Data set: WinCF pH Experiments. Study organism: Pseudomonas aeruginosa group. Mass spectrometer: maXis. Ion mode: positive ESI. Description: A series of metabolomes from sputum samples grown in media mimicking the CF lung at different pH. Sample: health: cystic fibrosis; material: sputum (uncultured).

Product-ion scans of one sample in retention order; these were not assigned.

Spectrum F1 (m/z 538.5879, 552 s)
135.002 55
136.096 84
138.133 69
256.264 66
257.265 58
268.302 58
271.232 65
282.316 140
285.306 53
286.301 123
287.310 53
435.206 69
479.084 52
480.504 76
482.519 58
520.596 120
521.583 68
529.940 61
536.324 62
536.579 603
536.641 54
538.589 999

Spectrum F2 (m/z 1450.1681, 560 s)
184.073 106
688.522 113
703.573 999
704.322 109
704.572 350
708.633 125
719.581 157
720.581 224
721.592 205
721.672 138
725.552 287
728.577 106
735.550 121
742.556 111
746.591 147
748.604 263
760.588 125
790.557 135
796.577 121
818.567 113
1143.735 123
1175.719 157

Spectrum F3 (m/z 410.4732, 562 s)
98.984 92
100.072 99
107.054 123
114.091 95
120.076 82
149.998 80
159.193 82
161.130 78
171.920 80
184.072 137
185.077 78
186.221 91
240.263 88
242.287 197
247.261 74
265.261 112
313.096 89
336.371 86
340.359 74
352.369 78
368.112 75
410.472 999

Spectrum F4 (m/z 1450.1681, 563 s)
175.141 118
184.081 136
494.561 252
577.558 151
703.318 108
703.578 999
704.581 292
705.583 239
720.589 204
721.596 211
725.311 136
725.564 196
726.425 113
726.591 108
727.567 108
734.566 138
735.556 126
756.564 108
772.656 194
1149.030 128
1175.329 118
1203.919 214

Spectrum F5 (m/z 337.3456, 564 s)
88.077 549
88.091 400
96.090 637
121.027 537
123.041 712
149.135 999
159.121 724
200.024 425
205.845 587
228.159 287
249.915 824
254.138 562
268.298 612
270.314 599
294.114 749
295.172 799
296.150 575
313.824 599
319.256 649

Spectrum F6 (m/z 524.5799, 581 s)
111.116 159
184.072 136
256.255 131
265.272 162
270.271 216
282.321 275
283.270 175
284.264 144
284.298 154
285.294 159
286.316 162
339.283 144
375.366 134
411.391 151
464.520 223
465.512 146
478.254 146
480.509 239
483.517 190
492.579 141
522.602 223
524.581 999

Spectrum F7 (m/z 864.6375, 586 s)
184.072 350
264.266 159
265.275 78
389.311 110
410.469 91
448.454 78
494.562 214
495.560 145
502.493 118
510.563 87
511.558 123
520.509 557
521.511 110
522.522 466
522.597 77
523.531 277
540.535 999
541.534 333
542.537 100
601.512 80
603.532 157
806.580 112

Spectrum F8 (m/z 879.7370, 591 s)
104.109 84
183.019 79
184.044 79
184.073 999
184.105 98
185.080 124
221.140 87
264.262 122
273.098 90
434.303 84
482.528 107
494.564 134
495.568 145
516.498 93
534.533 91
535.533 161
577.513 92
578.525 180
579.533 88
605.546 166
743.571 84
816.596 92

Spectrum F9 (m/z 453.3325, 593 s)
117.067 81
137.132 79
150.151 92
181.123 98
187.035 999
188.039 347
199.220 89
205.047 93
209.100 82
210.214 84
228.230 89
244.163 114
256.115 78
284.321 93
301.175 90
322.303 81
363.397 122
384.135 92
393.227 84
438.481 81
451.346 85
451.380 114

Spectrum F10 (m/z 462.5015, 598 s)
103.036 101
121.101 75
123.856 74
125.015 79
142.121 85
150.090 80
179.084 82
189.130 75
193.198 104
210.217 119
214.248 104
219.164 87
228.234 77
269.334 98
272.153 104
327.221 93
375.319 95
402.379 170
403.377 132
459.505 84
460.558 79
462.502 999

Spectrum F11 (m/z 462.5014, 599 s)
111.085 136
134.997 109
153.093 94
155.069 119
163.111 113
166.107 164
175.156 113
179.164 136
209.189 113
252.293 138
284.287 102
351.860 124
366.126 100
370.685 109
414.242 107
415.161 115
415.351 96
416.709 119
430.372 100
446.479 98
459.347 130
462.504 999

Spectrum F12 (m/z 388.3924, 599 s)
107.049 76
115.095 76
120.080 86
137.132 86
149.024 61
158.099 51
196.115 95
204.174 77
217.197 83
244.207 82
297.292 59
304.138 59
312.353 92
324.279 91
348.194 45
348.268 83
374.357 58
384.318 64
386.085 114
386.171 61
386.386 54
388.394 999

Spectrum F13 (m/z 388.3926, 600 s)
95.052 111
108.080 112
121.088 86
133.100 83
134.104 118
137.134 69
145.189 88
146.096 88
148.114 131
150.090 80
223.071 73
244.741 126
290.162 157
301.205 55
325.178 104
325.228 71
337.399 62
342.240 86
359.345 73
375.349 83
386.292 66
388.389 999

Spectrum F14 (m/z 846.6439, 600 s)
98.983 54
117.090 69
152.115 57
184.072 999
185.082 130
187.040 55
282.283 59
338.342 57
416.003 57
483.960 79
494.559 148
510.549 71
551.510 65
642.505 55
725.546 99
782.573 80
786.535 75
786.611 90
790.473 57
843.860 67
844.610 59
846.643 134

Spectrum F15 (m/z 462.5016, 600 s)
119.088 98
120.086 110
123.122 123
149.129 86
150.024 80
151.099 92
172.086 105
184.069 74
225.145 102
230.196 74
238.254 71
256.258 99
352.263 77
373.342 79
413.271 71
415.391 85
417.253 82
419.367 76
420.161 77
430.384 76
460.407 135
462.502 999

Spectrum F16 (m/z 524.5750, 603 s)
166.098 92
173.134 86
240.255 97
254.284 147
256.269 86
268.293 139
269.305 119
270.281 237
282.310 225
283.266 412
284.301 93
298.305 165
377.375 111
478.537 177
483.531 89
493.550 95
508.543 115
521.587 125
522.389 109
522.494 131
522.592 328
524.574 999

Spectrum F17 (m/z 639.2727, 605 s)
117.088 128
147.119 245
189.159 176
197.134 142
215.140 206
223.050 403
241.060 197
268.291 147
271.205 413
272.205 186
279.113 999
280.118 279
298.318 131
309.153 124
335.173 392
336.181 224
338.986 133
395.059 243
453.128 135
509.189 149
583.205 179
621.323 206

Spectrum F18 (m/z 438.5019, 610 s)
109.097 13
123.082 14
123.113 14
137.095 15
156.093 14
186.220 14
188.101 14
214.253 43
242.282 40
261.809 14
268.301 21
286.302 14
292.150 17
313.690 14
319.138 13
333.827 17
391.164 15
392.659 19
411.955 14
420.699 14
436.480 24
438.502 999

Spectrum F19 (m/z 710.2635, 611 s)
184.074 119
186.076 65
286.311 80
291.238 42
419.238 61
459.314 43
474.311 41
494.567 94
511.571 42
540.597 41
651.206 52
651.883 40
667.236 999
668.242 444
669.237 534
670.240 149
671.220 57
685.248 42
687.247 45
707.513 42
708.262 86
710.258 43

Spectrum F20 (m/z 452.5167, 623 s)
95.087 136
95.975 114
112.091 143
139.076 112
141.125 105
187.033 176
197.049 123
228.264 152
229.274 114
235.236 98
242.238 127
256.299 112
283.313 107
300.323 177
352.092 103
369.141 101
370.211 134
391.420 98
411.427 101
437.203 101
450.508 371
452.519 999

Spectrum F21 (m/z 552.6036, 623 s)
221.190 172
226.251 306
230.139 162
254.281 934
256.259 176
257.266 185
268.291 271
270.280 345
282.314 610
283.309 197
286.307 179
296.332 204
300.292 162
310.284 179
408.364 160
424.446 155
464.522 160
488.484 167
492.556 355
508.575 234
532.546 158
550.623 999

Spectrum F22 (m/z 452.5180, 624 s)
122.092 59
124.112 74
133.107 56
135.011 84
143.082 72
145.031 75
165.085 75
177.087 73
185.211 77
187.031 57
187.064 60
188.033 103
210.185 65
252.268 78
256.290 72
286.278 62
286.307 62
330.360 64
350.378 97
397.951 67
450.507 93
452.518 999

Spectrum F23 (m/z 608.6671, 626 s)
104.981 131
148.010 109
158.161 157
165.121 146
198.077 147
240.268 114
268.300 230
280.307 146
280.853 116
282.314 999
283.318 149
284.291 406
285.298 112
291.271 114
298.305 109
341.366 138
438.497 133
454.497 136
482.526 170
520.582 260
590.625 229
606.657 123

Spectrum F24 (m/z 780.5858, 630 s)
184.072 999
184.099 79
185.076 102
285.216 74
307.300 81
337.272 72
339.278 101
361.271 301
362.271 100
363.279 118
387.295 138
389.303 482
390.308 155
391.317 113
392.292 125
393.279 101
418.305 72
420.319 83
439.496 101
597.472 85
639.563 86
723.488 98

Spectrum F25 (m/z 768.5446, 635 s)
120.962 71
125.021 78
146.001 75
164.005 218
167.112 75
183.897 77
184.069 999
208.005 77
362.269 69
484.341 69
564.545 75
573.535 75
625.483 68
631.553 84
667.528 72
692.119 66
703.087 84
707.479 80
709.493 100
727.507 90
747.503 63
766.535 77

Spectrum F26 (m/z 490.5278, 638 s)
123.112 72
142.993 102
151.098 133
179.160 98
184.983 74
214.261 110
222.192 106
242.247 127
287.225 69
293.113 82
294.285 78
339.122 86
362.239 106
392.349 76
444.394 74
460.797 80
473.384 153
475.411 84
487.277 71
487.440 116
488.458 112
490.528 999

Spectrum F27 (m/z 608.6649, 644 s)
147.060 121
167.054 134
221.080 219
239.093 155
240.096 192
282.050 99
282.312 839
283.315 196
284.292 235
284.322 156
285.009 174
285.295 114
299.062 428
300.060 147
355.067 999
356.069 363
400.979 144
415.034 150
418.994 203
482.529 114
521.589 114
608.672 132

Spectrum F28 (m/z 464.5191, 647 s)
97.126 110
107.087 120
109.102 120
111.118 123
171.134 181
175.152 120
175.836 127
176.116 129
214.255 108
228.232 129
320.665 93
361.283 103
399.231 101
402.395 93
415.102 101
417.190 95
417.300 93
420.273 105
424.448 207
424.510 127
462.498 177
464.518 999

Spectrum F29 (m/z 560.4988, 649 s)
98.072 42
123.082 48
124.097 83
126.039 56
132.104 59
166.096 45
183.140 47
207.127 68
224.144 52
251.120 49
255.155 47
264.184 39
273.072 49
281.152 41
284.295 60
383.204 39
386.929 45
419.269 39
512.513 43
517.407 49
558.565 42
560.499 999

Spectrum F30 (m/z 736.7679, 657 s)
104.136 43
125.034 59
184.129 999
184.164 60
185.133 96
186.137 37
229.284 37
255.305 35
283.353 56
313.381 52
314.367 33
342.408 36
490.265 37
536.461 39
564.770 33
607.569 121
608.579 39
663.654 110
663.784 40
664.671 71
734.778 48
734.873 35

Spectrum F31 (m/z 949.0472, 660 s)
283.162 49
283.197 50
284.204 82
284.353 49
285.249 62
286.271 55
287.287 69
287.358 62
288.281 72
289.206 57
289.243 52
289.271 53
290.224 55
290.253 106
551.507 98
607.577 273
608.577 124
663.656 999
664.660 495
665.662 76
685.657 50
884.063 53

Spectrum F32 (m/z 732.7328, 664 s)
97.094 40
123.158 49
160.141 51
184.129 999
184.156 40
185.133 112
221.213 51
265.329 49
337.374 47
339.390 126
340.404 41
387.372 40
392.452 41
412.654 44
541.324 42
608.583 44
664.647 46
687.647 140
687.731 49
688.652 162
689.664 75
690.654 44

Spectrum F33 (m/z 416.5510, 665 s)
107.105 742
149.127 770
163.144 891
187.151 864
207.197 851
213.076 675
217.228 675
234.291 823
278.296 797
282.153 526
300.326 513
319.770 999
329.202 540
344.888 716
361.280 702
367.911 540
371.358 486
373.365 688
374.180 594
412.679 837
413.096 797
414.365 742

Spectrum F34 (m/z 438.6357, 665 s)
97.130 864
115.107 797
120.115 675
126.168 742
139.114 675
140.124 648
142.177 999
142.996 635
148.165 878
159.134 891
165.959 688
193.218 716
199.214 621
205.150 648
244.863 688
244.913 729
255.129 635
328.154 837
373.369 607
393.336 594
393.391 742
436.150 661

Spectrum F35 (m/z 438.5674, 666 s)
113.131 588
118.102 578
124.923 519
135.027 646
166.115 558
189.074 441
214.243 490
230.287 685
231.101 480
240.299 450
254.322 793
282.352 529
284.338 999
303.239 500
312.368 803
358.930 460
371.324 715
407.411 548
435.149 548
436.285 509
436.517 862
437.029 676

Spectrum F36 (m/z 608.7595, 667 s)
123.137 282
150.857 247
164.013 205
177.142 369
239.183 254
250.173 240
254.318 390
268.338 508
284.336 999
285.339 397
286.348 296
355.116 226
495.604 219
511.652 216
520.661 442
521.667 289
538.680 216
552.657 341
555.678 237
605.639 265
606.779 247
608.759 501

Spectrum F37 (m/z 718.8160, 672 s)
124.999 44
151.146 35
152.143 35
174.936 39
182.152 37
183.994 42
184.073 999
185.074 110
209.069 36
282.254 41
330.206 39
339.283 81
340.291 37
350.260 39
353.306 36
439.372 40
466.524 55
496.555 37
508.582 52
575.505 39
716.805 45
718.813 131

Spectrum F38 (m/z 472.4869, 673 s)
109.102 33
116.073 36
123.116 44
162.997 26
220.175 38
225.092 26
226.251 33
258.274 35
300.155 28
302.142 36
341.678 40
355.251 33
360.010 40
363.144 32
419.405 30
429.281 29
467.539 33
469.307 36
469.545 122
470.440 32
470.983 27
472.487 999

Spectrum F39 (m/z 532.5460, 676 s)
124.086 171
138.994 107
150.932 85
165.085 79
206.122 80
221.078 92
248.240 105
271.311 71
279.040 80
280.301 98
291.220 80
306.174 79
417.766 77
432.215 86
453.408 77
487.326 73
524.264 94
529.541 105
530.362 83
530.444 85
530.550 111
532.546 999

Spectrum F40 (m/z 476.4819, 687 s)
110.072 62
132.103 63
135.083 50
166.098 55
166.134 55
199.179 69
208.046 107
212.240 49
228.268 70
254.249 49
256.298 92
263.966 54
333.273 62
390.140 55
454.035 63
465.410 51
472.958 57
473.489 100
474.345 101
474.467 54
474.501 83
476.482 999

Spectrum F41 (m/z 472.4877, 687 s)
116.070 85
123.083 67
124.090 130
175.044 76
196.186 68
252.233 56
288.203 52
291.347 63
298.313 93
305.205 58
323.308 51
340.317 119
343.235 86
347.246 55
358.332 54
373.217 51
390.341 62
426.338 76
469.542 186
470.544 220
470.936 57
472.486 999

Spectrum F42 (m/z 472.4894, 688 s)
110.072 48
159.099 55
166.096 72
180.098 44
215.085 44
240.276 55
245.004 48
255.316 53
276.240 47
280.297 45
298.324 52
340.325 50
342.327 58
356.138 53
360.216 43
410.434 46
442.409 44
457.278 44
467.838 53
469.546 344
470.548 81
472.489 999

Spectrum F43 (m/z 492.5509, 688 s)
111.113 100
200.202 96
221.112 88
228.233 91
240.270 181
242.282 174
243.288 93
252.272 166
254.282 186
265.257 96
268.289 97
268.312 94
272.296 91
450.515 91
470.692 100
478.538 135
489.393 90
489.520 135
490.207 105
490.340 90
490.534 283
492.555 999

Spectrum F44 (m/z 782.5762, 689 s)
124.075 112
143.090 114
146.982 159
163.110 124
164.012 181
184.074 999
185.075 141
337.274 206
361.273 117
365.297 111
389.309 335
392.289 208
467.536 297
578.597 124
639.577 111
641.602 112
721.988 111
723.492 144
725.568 117
725.624 111
779.591 122
782.573 131

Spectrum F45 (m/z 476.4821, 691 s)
135.001 125
142.135 49
181.134 53
203.170 65
229.007 67
242.273 57
250.113 52
252.226 60
259.185 60
265.181 57
268.304 68
270.314 55
294.298 59
317.171 53
332.678 52
431.219 54
433.343 51
452.807 60
473.488 83
474.224 59
474.487 86
476.482 999

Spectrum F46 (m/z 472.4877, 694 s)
109.102 104
120.087 118
124.084 100
157.089 159
176.121 142
190.152 102
230.263 102
243.283 104
270.321 100
271.318 100
280.301 131
291.265 126
298.308 133
299.312 107
340.318 253
341.337 102
357.379 111
358.340 209
469.549 621
470.354 111
470.547 331
472.486 999

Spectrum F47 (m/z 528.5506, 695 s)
135.004 101
150.112 111
198.220 101
199.226 115
242.091 103
254.280 188
255.290 248
269.305 139
270.301 105
271.318 133
283.321 123
303.263 143
333.211 117
393.674 109
404.426 113
490.539 113
493.550 168
507.552 121
512.533 119
525.587 410
526.581 208
528.555 999

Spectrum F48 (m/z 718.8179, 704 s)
96.924 53
116.902 63
135.116 53
150.196 65
167.102 52
184.038 53
184.073 999
185.075 182
241.211 65
265.179 55
271.113 61
333.194 53
349.243 55
350.325 53
363.248 62
385.128 54
405.456 54
466.536 118
467.535 136
710.047 59
716.798 58
718.818 324

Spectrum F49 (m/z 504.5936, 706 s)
109.130 256
119.102 302
123.105 384
240.265 266
264.134 261
275.213 312
279.324 256
289.154 338
296.351 271
303.166 271
313.269 261
317.169 261
362.400 287
366.201 307
378.004 261
390.674 359
403.217 271
457.430 282
501.409 323
501.478 435
501.599 292
504.598 999

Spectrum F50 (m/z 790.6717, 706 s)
124.105 46
141.110 47
161.106 51
184.102 999
185.102 78
286.355 46
293.228 48
298.164 60
342.370 48
367.382 47
372.440 45
456.776 53
459.887 53
522.685 54
542.579 54
605.654 85
647.594 47
650.055 48
787.734 50
788.749 68
788.821 44
790.661 112

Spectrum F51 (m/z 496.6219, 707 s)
139.131 141
194.865 153
200.229 155
226.286 428
227.287 136
232.064 153
240.305 220
243.289 158
244.302 172
254.174 167
254.321 999
255.300 163
257.302 136
258.318 191
259.317 146
272.335 217
286.091 167
350.392 151
452.272 143
452.555 550
453.553 208
494.699 198

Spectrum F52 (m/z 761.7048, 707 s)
95.100 39
125.017 41
144.139 42
147.022 40
154.826 44
159.110 37
164.032 44
172.017 53
184.102 999
185.104 74
219.248 37
308.242 45
317.220 37
332.178 39
339.332 41
373.148 41
375.305 43
429.253 41
457.483 41
522.672 51
536.791 41
693.648 36

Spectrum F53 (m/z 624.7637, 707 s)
111.138 446
117.077 472
123.142 371
124.107 364
138.894 412
240.303 432
242.307 493
254.321 385
259.155 412
289.186 358
329.391 385
337.314 371
352.349 378
469.574 405
493.698 371
520.664 999
522.682 709
539.687 621
540.126 385
582.367 351
622.139 594
623.137 405

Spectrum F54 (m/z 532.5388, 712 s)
111.116 115
149.080 122
151.099 102
152.098 93
165.097 120
184.206 90
243.117 108
270.306 92
284.289 110
289.167 92
347.862 138
350.365 110
431.220 90
437.463 101
460.087 97
471.334 97
482.425 122
521.224 101
529.500 122
530.349 97
530.520 149
532.541 999

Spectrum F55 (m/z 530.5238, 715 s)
107.970 455
113.134 394
123.117 387
124.088 598
131.094 523
133.087 415
151.096 720
153.055 408
163.139 455
165.092 401
219.210 415
269.303 449
306.308 401
311.317 401
414.892 428
438.300 435
461.466 360
527.434 591
527.532 367
527.918 360
528.549 999
530.531 775

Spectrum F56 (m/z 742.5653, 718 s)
86.099 51
97.103 61
117.090 58
145.995 57
163.126 66
184.071 999
185.077 113
265.251 50
270.221 51
286.307 57
356.370 74
386.952 52
419.264 51
466.533 381
467.538 84
482.525 51
522.590 71
602.518 78
605.542 122
606.555 66
683.491 104
703.473 91

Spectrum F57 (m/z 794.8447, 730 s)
164.008 154
167.103 102
184.071 923
186.075 105
286.177 103
289.211 117
291.195 107
291.263 115
467.539 108
508.545 999
509.434 119
509.545 384
510.554 188
522.597 266
605.643 105
606.550 127
613.529 103
663.569 102
667.471 124
672.807 117
725.548 198
735.542 105

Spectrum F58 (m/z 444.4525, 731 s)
118.084 96
118.099 68
121.099 122
142.935 132
176.094 162
180.174 94
193.079 106
237.215 143
271.186 99
273.174 127
274.256 115
297.169 73
355.205 120
361.179 68
397.214 103
398.161 85
401.225 134
401.325 106
403.318 80
436.433 160
442.326 82
444.454 999

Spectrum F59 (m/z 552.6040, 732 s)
226.251 179
240.269 162
254.283 969
255.286 194
282.315 999
283.319 284
464.519 185
465.525 189
483.529 172
492.554 545
493.551 297
496.545 175
506.278 159
508.539 769
509.548 420
510.548 385
520.573 258
534.562 232
535.559 166
550.598 301
550.622 360
552.603 168

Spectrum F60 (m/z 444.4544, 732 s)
109.099 77
124.081 72
132.103 75
135.006 64
135.041 72
146.058 60
149.096 60
166.090 72
170.967 73
174.016 72
189.158 66
203.060 74
234.173 101
345.196 63
372.188 87
379.343 88
401.262 66
402.234 83
406.130 66
441.520 61
442.448 70
444.455 999

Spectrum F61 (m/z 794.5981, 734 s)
130.063 103
184.069 229
202.202 110
264.798 114
284.294 93
287.150 112
362.279 100
397.166 102
458.337 102
466.526 102
480.546 146
494.560 126
508.542 999
509.545 479
509.704 100
510.554 265
605.555 103
625.518 100
725.555 126
726.565 105
791.692 131
794.598 138

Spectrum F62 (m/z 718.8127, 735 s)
150.068 116
177.126 99
184.072 999
184.099 98
185.075 121
189.116 84
207.121 92
209.117 77
213.112 113
250.140 84
264.235 90
293.302 83
311.173 83
339.215 93
339.287 160
340.278 84
353.311 83
424.452 81
480.552 155
495.569 149
716.772 93
718.817 301

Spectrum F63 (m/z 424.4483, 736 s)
109.072 83
116.109 81
125.008 107
135.008 124
138.072 95
166.090 130
172.169 483
172.192 119
173.168 198
174.171 107
175.040 110
191.065 91
198.225 100
200.202 183
201.225 98
228.231 127
256.257 86
258.279 91
380.911 90
421.412 86
422.327 83
424.448 999
